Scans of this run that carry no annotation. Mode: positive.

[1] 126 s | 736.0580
115.0354 / 27
155.0813 / 9
169.0729 / 12
175.0307 / 9
225.0534 / 10
396.9042 / 10
442.8911 / 8
460.9087 / 7
472.8922 / 5
479.8687 / 7
488.9380 / 7
491.1823 / 5
552.7751 / 5
565.0169 / 4
598.7564 / 5
611.1307 / 6
624.0239 / 5
634.8809 / 5
640.8150 / 4
644.0107 / 100
644.0880 / 10
645.0181 / 6
645.2631 / 4
646.0060 / 8
646.0489 / 14
658.8032 / 11
660.8456 / 5
695.9933 / 8

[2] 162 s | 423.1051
80.9808 / 8
94.0372 / 11
101.0591 / 7
110.0307 / 9
112.0502 / 69
113.9900 / 11
127.0471 / 10
127.0732 / 8
131.0045 / 9
133.0625 / 8
136.0621 / 100
136.0926 / 11
137.0637 / 12
148.0628 / 9
156.0706 / 7
183.1492 / 9
194.9442 / 8
195.1718 / 11
195.9252 / 12
207.0013 / 11
212.0774 / 8
216.0887 / 15
225.0773 / 7
283.1417 / 8
294.0657 / 7
300.0132 / 8
314.9624 / 7
317.8051 / 7
318.9401 / 10
330.0366 / 8
332.0692 / 12
333.0661 / 7
338.8447 / 10
379.1207 / 7
390.1848 / 9
409.1835 / 8

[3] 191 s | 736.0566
115.0345 / 9
152.0294 / 7
200.1858 / 8
211.0479 / 9
245.1129 / 6
300.1992 / 8
304.1038 / 6
311.1639 / 9
325.1616 / 8
326.1660 / 7
332.9973 / 5
371.2317 / 7
386.1862 / 5
413.0247 / 6
440.8523 / 6
447.9257 / 7
456.0058 / 9
493.2598 / 5
501.0694 / 6
514.2143 / 7
534.2937 / 5
544.8821 / 5
555.2787 / 8
572.2365 / 5
583.2401 / 6
593.3021 / 7
613.3297 / 6
621.2466 / 6
623.0316 / 8
644.0131 / 100
645.0114 / 11
646.0140 / 6
662.2112 / 5
685.0404 / 6
734.0326 / 6
734.4312 / 7

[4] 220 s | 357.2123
61.9242 / 15
100.0742 / 18
109.0962 / 10
115.0537 / 11
115.0707 / 14
123.1149 / 14
125.1133 / 11
128.0993 / 10
130.1481 / 14
143.0962 / 16
145.0499 / 25
154.0680 / 12
159.0656 / 12
169.1014 / 12
184.1487 / 16
189.1100 / 12
191.0669 / 11
197.0583 / 22
202.1068 / 20
211.1402 / 12
216.1196 / 22
223.0035 / 14
227.1398 / 11
229.0973 / 15
244.0869 / 11
245.0963 / 13
245.1613 / 19
255.1443 / 15
261.0216 / 100
263.0180 / 13
265.0792 / 11
266.1451 / 14
270.3089 / 16
273.0882 / 16
274.0957 / 11
355.0677 / 50

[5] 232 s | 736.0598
115.0362 / 12
119.0213 / 7
177.1119 / 6
286.1870 / 6
298.1980 / 7
304.0413 / 6
304.1037 / 8
326.2090 / 9
377.0104 / 10
385.1984 / 7
414.1727 / 6
419.0049 / 6
446.9123 / 7
476.8994 / 5
485.2534 / 8
546.9674 / 6
557.6420 / 6
559.1263 / 7
562.2517 / 8
572.9404 / 6
595.1724 / 9
601.6933 / 6
607.8136 / 7
608.6765 / 7
620.8353 / 5
622.0394 / 6
628.8202 / 8
631.3550 / 6
637.0267 / 6
644.0110 / 100
644.1105 / 9
645.0109 / 18
645.6248 / 6
646.0123 / 12
646.0542 / 7
665.8018 / 7

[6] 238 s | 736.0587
86.0912 / 7
115.0357 / 6
126.0624 / 7
213.1281 / 11
214.1230 / 6
299.2323 / 5
311.2271 / 5
377.0183 / 7
432.6933 / 5
438.7263 / 7
451.2133 / 6
455.9464 / 5
476.1575 / 9
510.0353 / 6
527.5248 / 6
535.8624 / 6
544.9472 / 6
545.1606 / 5
573.2451 / 5
586.9280 / 6
601.2499 / 5
602.0154 / 6
608.8238 / 6
609.0985 / 5
624.9135 / 6
628.3420 / 8
640.5790 / 5
643.9190 / 5
644.0083 / 100
644.0933 / 11
644.1505 / 7
644.5749 / 6
645.0103 / 15
646.0181 / 5
676.2343 / 8
732.3981 / 6

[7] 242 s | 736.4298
115.0355 / 8
173.0927 / 6
177.0221 / 8
187.1280 / 7
193.0781 / 6
213.1243 / 37
214.1250 / 8
267.2002 / 6
289.1406 / 6
290.0505 / 7
303.2309 / 8
312.1852 / 7
316.1738 / 6
364.8974 / 6
388.2046 / 6
397.1026 / 6
425.1636 / 6
426.0576 / 7
446.8116 / 5
478.8768 / 5
494.8904 / 6
518.9855 / 5
544.7199 / 7
564.8332 / 6
589.8163 / 6
608.3727 / 7
609.7954 / 6
612.9952 / 6
643.1173 / 7
644.0076 / 100
644.1096 / 8
645.0199 / 20
646.0138 / 6
656.3621 / 6
668.9963 / 6
697.1271 / 8

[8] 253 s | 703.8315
115.0451 / 9
136.0744 / 13
147.1065 / 11
149.0125 / 14
222.0457 / 16
223.1697 / 12
231.1146 / 10
247.9875 / 9
282.1057 / 9
283.1349 / 8
328.1217 / 16
345.1482 / 16
346.1321 / 10
353.2244 / 10
412.9598 / 12
413.2871 / 9
461.8096 / 9
469.3198 / 14
542.2310 / 18
556.8441 / 9
557.9563 / 12
560.2523 / 10
567.2210 / 11
576.7004 / 10
590.0380 / 12
602.9762 / 8
607.2059 / 10
611.0276 / 11
619.2907 / 8
622.0194 / 9
622.2723 / 11
624.9628 / 9
630.9403 / 14
644.0092 / 100
645.0067 / 21
646.0338 / 8

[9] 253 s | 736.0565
115.0368 / 15
147.0776 / 8
175.0912 / 6
187.1034 / 7
216.0791 / 6
229.1515 / 6
245.1314 / 7
272.1651 / 6
288.1643 / 6
300.1668 / 8
309.9237 / 6
428.3499 / 7
436.1899 / 6
462.2326 / 7
463.0493 / 8
487.2166 / 8
495.2836 / 7
504.0236 / 8
513.1057 / 6
531.8019 / 6
538.8895 / 9
550.8607 / 7
562.8738 / 6
575.3408 / 10
603.0201 / 7
607.0001 / 6
621.9648 / 8
622.0219 / 6
622.9072 / 9
627.0467 / 6
643.0714 / 6
644.0096 / 100
645.0302 / 28
645.1096 / 6
646.0250 / 7
667.1718 / 7

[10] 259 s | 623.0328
208.9192 / 5
209.0284 / 5
227.9976 / 5
228.9771 / 5
262.7832 / 5
266.9955 / 5
269.9391 / 15
270.9468 / 9
287.9518 / 6
307.9394 / 5
309.9506 / 7
329.9561 / 8
331.9560 / 14
332.9539 / 5
349.9684 / 5
351.9624 / 21
353.9555 / 8
356.9603 / 7
371.9717 / 5
393.9753 / 15
395.9631 / 9
413.9764 / 18
414.9678 / 6
415.9709 / 13
455.9831 / 14
475.9944 / 15
477.9880 / 27
478.9818 / 7
540.0051 / 90
540.1027 / 6
541.0035 / 15
558.0183 / 44
559.0190 / 8
614.5218 / 6
621.2124 / 5
623.0327 / 100

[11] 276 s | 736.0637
115.0395 / 12
116.0730 / 12
120.0842 / 12
132.9868 / 11
146.0620 / 11
166.0828 / 9
188.1599 / 11
197.1597 / 12
235.1057 / 11
294.8708 / 9
302.8605 / 12
314.8809 / 10
346.1766 / 13
363.0237 / 11
369.1472 / 10
397.2529 / 11
403.0944 / 12
403.1343 / 12
408.1347 / 10
423.2309 / 11
426.8332 / 11
448.1654 / 9
459.0117 / 10
484.8590 / 10
491.2177 / 12
513.0113 / 9
537.0269 / 11
568.7609 / 9
601.0693 / 11
601.2594 / 10
622.0245 / 11
644.0092 / 100
644.9186 / 10
645.0157 / 25
646.0137 / 18
663.0450 / 10

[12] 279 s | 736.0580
115.0376 / 15
140.0705 / 14
192.0133 / 8
206.0871 / 12
225.9311 / 10
267.0571 / 15
277.0304 / 9
329.2317 / 9
374.2326 / 17
374.8597 / 8
375.7762 / 11
378.0068 / 10
411.8053 / 11
412.2774 / 12
427.2398 / 8
434.7422 / 12
472.8058 / 10
474.8265 / 9
477.6636 / 9
486.8920 / 8
517.1527 / 14
519.2659 / 13
540.0438 / 11
548.9542 / 11
551.9904 / 11
583.9409 / 12
596.9339 / 9
598.8003 / 9
605.9722 / 12
614.2603 / 9
615.1819 / 8
626.1058 / 12
637.9250 / 16
644.0077 / 100
644.1658 / 9
645.0212 / 21

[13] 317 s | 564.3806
131.0022 / 32
136.0775 / 21
137.0753 / 26
150.9674 / 22
167.0680 / 23
197.8833 / 19
207.1157 / 22
235.0813 / 17
256.2378 / 37
308.7490 / 22
308.9936 / 19
335.0244 / 25
337.1022 / 27
351.7988 / 25
363.7323 / 20
375.1869 / 32
378.7570 / 28
381.0119 / 24
386.2251 / 17
393.9042 / 21
396.0375 / 34
413.2588 / 18
424.0000 / 22
430.2486 / 36
432.9287 / 21
434.8127 / 17
453.0179 / 27
469.2036 / 22
473.9736 / 19
482.9000 / 28
486.7122 / 22
489.0041 / 22
489.1008 / 24
490.2180 / 22
562.3270 / 17
564.3816 / 100

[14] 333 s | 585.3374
86.0930 / 12
101.0571 / 12
123.0433 / 10
123.1152 / 26
124.1245 / 18
137.0521 / 10
142.9437 / 12
145.0452 / 10
159.0675 / 16
162.0701 / 10
176.0870 / 11
195.0026 / 12
195.9225 / 11
201.0756 / 10
216.0325 / 16
216.1229 / 100
217.1266 / 12
228.9741 / 11
266.8884 / 10
295.1407 / 12
298.2153 / 14
310.1795 / 13
331.1934 / 12
334.9991 / 10
354.9441 / 11
356.9067 / 15
367.2554 / 12
370.9063 / 9
371.2163 / 31
372.2221 / 11
397.2175 / 15
397.2809 / 11
417.0542 / 9
455.9932 / 11
493.9577 / 11
558.0084 / 14

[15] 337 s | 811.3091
222.9651 / 7
249.1066 / 10
279.1954 / 6
283.0884 / 7
312.9409 / 7
335.0465 / 8
348.1956 / 6
394.6506 / 8
409.1694 / 7
414.8611 / 9
423.9350 / 10
425.1352 / 100
426.1410 / 45
426.2219 / 8
427.0184 / 6
427.0554 / 7
427.1374 / 22
428.7372 / 6
461.1440 / 9
469.7468 / 6
511.8373 / 6
515.8973 / 8
534.7956 / 8
551.0293 / 8
568.9890 / 7
572.5845 / 8
588.9238 / 6
625.0231 / 6
635.9340 / 7
655.0135 / 9
667.6912 / 7
717.0537 / 6
718.0237 / 6
750.9977 / 7
758.0851 / 7
768.9001 / 7

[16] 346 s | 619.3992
94.0373 / 9
112.9926 / 7
125.9932 / 6
164.9244 / 6
172.8104 / 7
173.9647 / 6
188.0373 / 6
268.9892 / 6
269.9379 / 7
270.9827 / 7
287.9532 / 6
289.9369 / 6
291.9403 / 8
292.9248 / 7
312.0080 / 6
331.9552 / 12
351.9620 / 11
353.9525 / 15
354.9164 / 6
373.9597 / 7
393.9684 / 23
413.9768 / 11
415.9712 / 10
434.7383 / 6
455.9820 / 21
457.9732 / 7
475.9952 / 19
477.9875 / 53
478.9867 / 9
494.0004 / 7
497.7955 / 8
540.0050 / 100
541.0106 / 9
558.0189 / 26
583.2881 / 8
602.0361 / 7

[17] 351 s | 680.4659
101.0991 / 17
153.0065 / 25
177.0511 / 21
182.8857 / 26
184.0732 / 17
208.9536 / 22
240.9140 / 25
258.8729 / 18
296.9738 / 16
313.9015 / 17
368.2769 / 17
377.1417 / 20
387.1516 / 21
398.9227 / 24
432.1351 / 21
453.1788 / 19
453.8730 / 17
500.9848 / 17
502.7572 / 26
504.9079 / 16
519.1166 / 31
537.0639 / 16
539.0512 / 25
550.2733 / 29
565.1779 / 22
566.1235 / 18
583.3888 / 29
589.0922 / 21
609.0542 / 18
622.0193 / 36
622.1387 / 28
624.8587 / 28
645.6299 / 19
676.5340 / 16
678.3242 / 29
680.4644 / 100

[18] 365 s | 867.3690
98.9895 / 3
166.1290 / 3
193.0808 / 3
197.0788 / 3
216.2341 / 2
233.1105 / 3
239.1463 / 3
327.6647 / 3
393.3123 / 2
418.2891 / 4
422.2133 / 2
437.1936 / 10
437.2743 / 3
438.1935 / 7
439.2010 / 2
452.1046 / 2
452.1891 / 3
452.8276 / 3
453.1662 / 100
453.3523 / 2
454.1698 / 25
454.2415 / 3
454.9706 / 2
455.1674 / 11
456.1749 / 4
457.1568 / 3
457.2036 / 2
489.1229 / 3
508.7565 / 3
552.7848 / 3
607.5389 / 3
643.2834 / 2
645.0189 / 2
712.9930 / 2
719.3287 / 2
823.0106 / 3

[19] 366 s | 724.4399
192.0767 / 9
223.0540 / 9
239.0971 / 9
249.0405 / 12
255.9929 / 6
277.0702 / 7
296.3233 / 10
310.1794 / 7
314.2996 / 16
350.1714 / 8
357.0793 / 8
357.1620 / 9
421.3274 / 10
427.0181 / 9
437.1951 / 100
438.1984 / 42
440.9649 / 6
445.0946 / 8
453.1661 / 8
460.9430 / 7
482.8127 / 6
483.1273 / 8
495.1069 / 6
498.3366 / 9
523.9286 / 9
529.1147 / 8
545.9173 / 8
574.3068 / 9
579.5110 / 9
595.1530 / 6
616.2771 / 7
631.1403 / 8
637.2576 / 6
661.0760 / 7
664.3818 / 7
671.4199 / 9

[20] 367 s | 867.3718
120.9637 / 6
221.1196 / 4
234.1222 / 4
245.1160 / 5
245.9757 / 4
251.0868 / 5
251.1908 / 4
264.0220 / 4
302.9124 / 5
321.0025 / 5
394.1686 / 5
415.2090 / 6
427.2234 / 7
436.8296 / 5
437.1923 / 12
438.1916 / 8
438.2484 / 6
440.4933 / 5
443.7368 / 5
444.3693 / 5
450.1877 / 5
451.1709 / 6
453.0876 / 6
453.1670 / 100
453.2558 / 6
454.1712 / 34
455.1766 / 16
456.1624 / 9
457.8668 / 4
458.8754 / 4
587.0434 / 5
600.1097 / 5
605.5588 / 6
639.0955 / 6
747.9930 / 5
810.9142 / 4

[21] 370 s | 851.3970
131.0045 / 10
155.0046 / 7
223.0451 / 7
318.2483 / 6
337.2403 / 8
343.1873 / 7
356.1259 / 10
368.3761 / 9
408.6891 / 7
415.2090 / 10
426.1600 / 6
431.8293 / 8
436.7257 / 7
437.1917 / 100
438.1948 / 23
439.2037 / 8
440.7646 / 8
502.8780 / 8
583.2543 / 9
622.0196 / 8
634.9113 / 7
635.0215 / 9
662.5948 / 6
664.9045 / 6
671.8937 / 6
721.1478 / 9
722.5578 / 6
752.9976 / 7
757.0122 / 8
757.3185 / 6
759.8972 / 6
777.0235 / 7
807.9911 / 28
808.9995 / 7
809.0474 / 7
830.0169 / 6

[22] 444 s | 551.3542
147.0534 / 8
164.9243 / 10
175.0175 / 7
184.0784 / 11
252.8284 / 10
253.1003 / 9
271.1887 / 7
276.2005 / 7
278.8663 / 10
282.0421 / 8
301.1365 / 10
307.1861 / 7
311.0234 / 9
329.9570 / 9
353.1160 / 4
353.1982 / 5
364.2859 / 7
367.3388 / 7
418.4554 / 12
421.8945 / 5
438.9174 / 7
445.0775 / 7
465.2589 / 4
487.2691 / 10
489.3424 / 8
504.4609 / 7
506.9911 / 5
507.2686 / 8
551.3535 / 100

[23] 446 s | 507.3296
113.0560 / 11
127.0329 / 10
136.0509 / 12
151.0065 / 13
160.0945 / 11
164.0066 / 13
166.0956 / 12
181.0863 / 11
188.0318 / 15
188.0700 / 9
193.1277 / 10
200.1014 / 14
202.1057 / 10
207.1329 / 10
208.1211 / 10
209.1519 / 11
215.0577 / 9
216.0938 / 11
232.8586 / 10
243.1216 / 11
336.3319 / 12
341.2024 / 9
346.3024 / 9
350.3090 / 12
367.3163 / 9
381.1863 / 10
383.0011 / 9
391.3558 / 9
403.2021 / 11
421.2172 / 14
450.2973 / 14
462.2541 / 10
492.8624 / 11
505.2607 / 9
505.3367 / 15
507.3310 / 100

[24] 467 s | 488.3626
183.0444 / 17
208.9191 / 15
223.0748 / 26
227.1728 / 22
283.2856 / 17
303.0855 / 20
305.1620 / 13
312.1711 / 32
315.1883 / 17
343.2168 / 15
367.1830 / 21
372.0479 / 15
379.1712 / 15
420.1898 / 13
429.2598 / 20
464.2437 / 14
471.2932 / 19
482.4503 / 17
484.5134 / 11
486.4449 / 20
488.3605 / 100

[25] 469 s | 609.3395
80.9433 / 8
89.0264 / 7
177.1385 / 5
177.9410 / 5
193.1196 / 8
207.0959 / 5
214.1551 / 7
241.2166 / 5
242.2829 / 6
244.8734 / 6
263.1569 / 6
267.2685 / 5
309.2455 / 7
311.2026 / 5
312.1467 / 6
312.2556 / 4
323.0324 / 4
345.2344 / 5
355.2825 / 6
365.2773 / 4
379.1443 / 5
386.2020 / 5
424.7867 / 5
425.9428 / 7
449.3027 / 7
449.3448 / 5
454.0046 / 5
467.3805 / 10
468.3665 / 7
496.3774 / 5
527.1279 / 6
546.3357 / 4
573.3024 / 4
606.3740 / 6
606.5721 / 7
609.3396 / 100

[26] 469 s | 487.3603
82.9425 / 8
196.1396 / 9
198.0764 / 10
208.0037 / 10
217.1911 / 8
227.1190 / 5
241.2012 / 14
261.0364 / 10
264.9726 / 5
272.0900 / 17
298.8955 / 6
342.3006 / 8
369.0138 / 7
371.1438 / 11
386.0457 / 7
390.0398 / 5
399.4790 / 7
405.9293 / 6
413.8494 / 5
419.1679 / 13
420.1208 / 6
425.0940 / 7
447.2740 / 8
463.2166 / 6
467.2383 / 6
469.3762 / 9
472.3525 / 10
487.3591 / 100

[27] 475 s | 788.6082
86.0911 / 10
87.0418 / 7
97.0978 / 7
123.1180 / 7
124.0904 / 10
147.0969 / 8
151.1629 / 6
155.1012 / 8
184.0719 / 100
185.0832 / 14
186.0716 / 9
202.8524 / 7
203.1243 / 7
276.1213 / 7
293.2142 / 6
326.2270 / 9
337.2804 / 7
339.2853 / 6
340.2953 / 6
341.3118 / 7
359.2123 / 6
391.1435 / 7
474.2637 / 9
527.7986 / 10
533.4262 / 6
605.5431 / 16
607.5595 / 6
608.5587 / 7
627.4551 / 7
647.5810 / 7
666.5012 / 11
689.6418 / 7
726.5465 / 11
727.5571 / 6
786.5776 / 8
788.5986 / 6

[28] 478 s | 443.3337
130.0641 / 5
165.1158 / 7
171.9881 / 6
179.0909 / 5
211.0795 / 5
215.0896 / 4
223.1489 / 5
234.0430 / 4
283.1917 / 8
283.2541 / 9
285.2796 / 6
312.7858 / 7
337.1780 / 5
341.2977 / 3
341.3221 / 5
388.3060 / 6
401.2086 / 5
437.8187 / 5
441.2068 / 6
441.2800 / 5
441.4657 / 7
443.3343 / 100

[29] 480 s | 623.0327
125.9894 / 12
126.9970 / 6
147.9177 / 6
188.0121 / 7
206.9269 / 6
225.9460 / 5
228.9709 / 6
250.9986 / 5
289.9454 / 6
309.9517 / 6
331.9542 / 16
332.9370 / 8
351.9565 / 5
353.9606 / 6
369.2998 / 5
391.9753 / 7
393.9678 / 17
413.8894 / 5
413.9755 / 15
415.9751 / 20
455.9849 / 23
457.9826 / 10
458.0453 / 5
459.2586 / 5
475.9957 / 28
477.9913 / 23
478.9858 / 8
493.9965 / 5
519.9993 / 5
540.0065 / 79
541.0080 / 12
558.0198 / 22
559.0325 / 5
602.0336 / 5
619.4337 / 8
623.0314 / 100

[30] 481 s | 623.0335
96.0002 / 9
98.0582 / 7
125.9915 / 10
215.0169 / 7
264.2670 / 14
287.9477 / 13
289.9418 / 9
291.9392 / 10
291.9698 / 9
310.9967 / 10
329.9645 / 10
331.9536 / 11
349.9632 / 9
350.9507 / 9
351.0127 / 8
353.9595 / 9
393.9762 / 17
411.9748 / 8
413.9781 / 17
415.9733 / 29
416.9719 / 11
417.1922 / 7
455.9879 / 16
457.9919 / 8
475.9980 / 16
477.9883 / 45
478.9804 / 23
496.0252 / 11
540.0054 / 94
540.0925 / 8
541.0074 / 18
558.0144 / 46
602.0263 / 8
620.4461 / 9
620.6572 / 7
623.0323 / 100

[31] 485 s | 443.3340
95.0849 / 17
119.0906 / 13
123.1134 / 16
169.0289 / 7
173.1239 / 12
185.9901 / 8
200.8780 / 7
205.0552 / 11
214.8767 / 8
319.1351 / 6
359.2195 / 12
361.2492 / 8
375.7605 / 10
383.1447 / 7
443.3319 / 100

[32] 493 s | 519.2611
87.0399 / 11
101.0810 / 9
138.1200 / 10
147.0077 / 11
164.9269 / 15
176.0658 / 11
177.1089 / 11
181.0809 / 7
202.1028 / 8
219.0699 / 10
235.1239 / 13
251.1025 / 11
256.0818 / 10
260.1537 / 10
282.2860 / 9
307.1031 / 17
311.3041 / 11
316.1594 / 9
318.8549 / 5
345.1270 / 6
345.2710 / 6
360.2755 / 5
363.1796 / 17
364.1710 / 14
368.2158 / 9
377.2574 / 10
401.3083 / 9
421.9804 / 6
462.2844 / 9
486.3351 / 8
515.3822 / 10
517.3336 / 10
519.2640 / 100

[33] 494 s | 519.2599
115.0516 / 9
118.0863 / 8
185.1184 / 6
191.2236 / 6
202.1028 / 12
203.0960 / 6
234.9502 / 6
251.0472 / 9
266.1678 / 5
307.1013 / 17
308.1064 / 10
359.1859 / 8
360.3170 / 12
361.3403 / 11
363.1655 / 23
363.3155 / 6
364.1761 / 14
385.3427 / 6
404.3126 / 9
410.9265 / 4
454.8094 / 11
456.4472 / 5
475.2209 / 8
475.2945 / 8
476.2658 / 5
478.7504 / 13
503.1718 / 8
516.4162 / 13
517.3381 / 12
519.2596 / 100

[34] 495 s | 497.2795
111.0402 / 10
151.1190 / 10
184.0732 / 10
185.0319 / 7
189.0937 / 10
195.1192 / 7
196.8557 / 8
199.0568 / 7
206.8842 / 9
226.9392 / 6
230.2422 / 7
235.0479 / 12
243.3050 / 12
255.1095 / 5
256.2697 / 5
284.2768 / 10
291.0738 / 7
308.9658 / 8
310.1129 / 8
329.1742 / 8
352.9146 / 7
355.0277 / 6
367.2325 / 5
385.1537 / 10
437.1871 / 7
441.2072 / 16
441.2907 / 5
442.1806 / 7
442.2173 / 12
443.2262 / 8
459.2248 / 7
461.3785 / 8
477.2773 / 6
494.5454 / 10
497.2798 / 100

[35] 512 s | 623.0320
112.0123 / 7
125.0112 / 8
128.0050 / 9
175.1256 / 7
184.0719 / 8
212.9438 / 8
252.7561 / 7
264.2661 / 16
271.1465 / 8
289.9446 / 16
290.0269 / 8
291.9819 / 8
292.9268 / 11
331.9495 / 12
351.9659 / 14
353.2676 / 7
368.3573 / 13
391.9689 / 11
393.9696 / 38
411.9893 / 9
413.9775 / 17
415.9827 / 17
416.6566 / 7
452.3459 / 7
455.9904 / 29
457.9838 / 18
475.9909 / 25
477.9862 / 41
540.0056 / 99
541.0095 / 14
541.1166 / 9
542.0187 / 9
552.5422 / 7
558.0181 / 48
602.0303 / 8
623.0305 / 100

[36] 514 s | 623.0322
99.9909 / 10
123.1225 / 10
141.0086 / 9
175.0335 / 10
175.1335 / 9
184.0733 / 13
227.1221 / 10
238.1361 / 10
264.2653 / 13
287.9468 / 12
289.9368 / 13
290.0060 / 9
290.9383 / 16
293.1668 / 9
319.2742 / 9
329.0842 / 9
333.9537 / 15
351.9598 / 33
373.9831 / 10
393.9691 / 29
413.9784 / 10
415.9645 / 10
449.9898 / 9
455.0726 / 9
455.9854 / 26
457.9728 / 15
474.1992 / 9
475.9924 / 34
477.9882 / 37
496.0045 / 18
540.0085 / 87
541.0094 / 28
558.0172 / 50
604.6035 / 9
617.9565 / 10
623.0333 / 100

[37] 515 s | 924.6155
87.0956 / 2
123.1158 / 3
162.0775 / 9
163.0823 / 4
197.9645 / 2
261.2612 / 2
340.9080 / 2
342.9481 / 3
345.2896 / 2
349.0044 / 2
352.2502 / 2
354.3051 / 2
394.2240 / 2
450.8713 / 2
492.2229 / 2
561.5026 / 3
569.4249 / 3
591.5312 / 11
592.5340 / 10
594.5481 / 2
599.5159 / 2
734.4958 / 2
749.3965 / 2
762.2335 / 2
789.9905 / 3
815.3130 / 3
884.9713 / 2
920.3494 / 3
921.4231 / 2
922.0108 / 100
923.0101 / 29
924.6085 / 3

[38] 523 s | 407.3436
114.1090 / 12
124.9978 / 9
138.1037 / 13
154.0213 / 9
171.0432 / 10
176.9824 / 8
182.0799 / 13
182.2090 / 11
183.0821 / 11
184.0739 / 26
195.0804 / 7
224.9284 / 9
237.1432 / 10
251.0492 / 7
264.2679 / 39
265.2639 / 10
280.1894 / 12
301.7860 / 18
331.7001 / 7
378.3087 / 5
393.3169 / 5
405.3528 / 8
407.3416 / 100

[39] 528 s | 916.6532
100.0842 / 62
114.0495 / 51
157.1215 / 97
159.1376 / 43
182.8911 / 68
184.0704 / 60
281.8353 / 39
293.1154 / 48
306.9911 / 39
308.0090 / 38
310.0287 / 49
313.1552 / 47
350.1565 / 67
356.0838 / 42
367.3200 / 60
388.7215 / 68
404.3125 / 40
477.3422 / 43
497.2765 / 45
510.3628 / 40
556.5112 / 38
563.5108 / 48
589.5601 / 46
623.1355 / 43
652.1061 / 46
684.7901 / 51
685.4613 / 42
750.2181 / 39
755.4978 / 57
781.6293 / 44
873.0250 / 46
878.4251 / 46
880.0107 / 38
881.3970 / 44
913.5892 / 46
916.6509 / 100

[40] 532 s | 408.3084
94.0259 / 41
103.0714 / 35
149.1413 / 56
150.0530 / 34
155.0196 / 23
165.1109 / 30
166.0733 / 33
180.0634 / 34
182.0865 / 100
183.0552 / 31
184.0741 / 81
184.8860 / 34
206.1501 / 49
228.9411 / 30
250.1788 / 82
251.2035 / 42
255.1985 / 33
264.2676 / 64
264.2935 / 26
264.3226 / 39
265.2690 / 45
266.1517 / 19
266.9014 / 28
267.1840 / 37
293.2552 / 37
320.7570 / 34
329.8707 / 29
334.0175 / 32
338.2378 / 19
363.4256 / 25
368.3801 / 31
370.8145 / 24
392.3555 / 46
405.3447 / 24
405.7250 / 25
406.2497 / 19

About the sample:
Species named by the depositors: Homo sapiens
Instrument: maXis
Preparation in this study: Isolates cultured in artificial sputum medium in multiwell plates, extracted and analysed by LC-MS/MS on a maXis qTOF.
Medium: artificial sputum medium
Material: culture
Title: CF Strains ASM Media
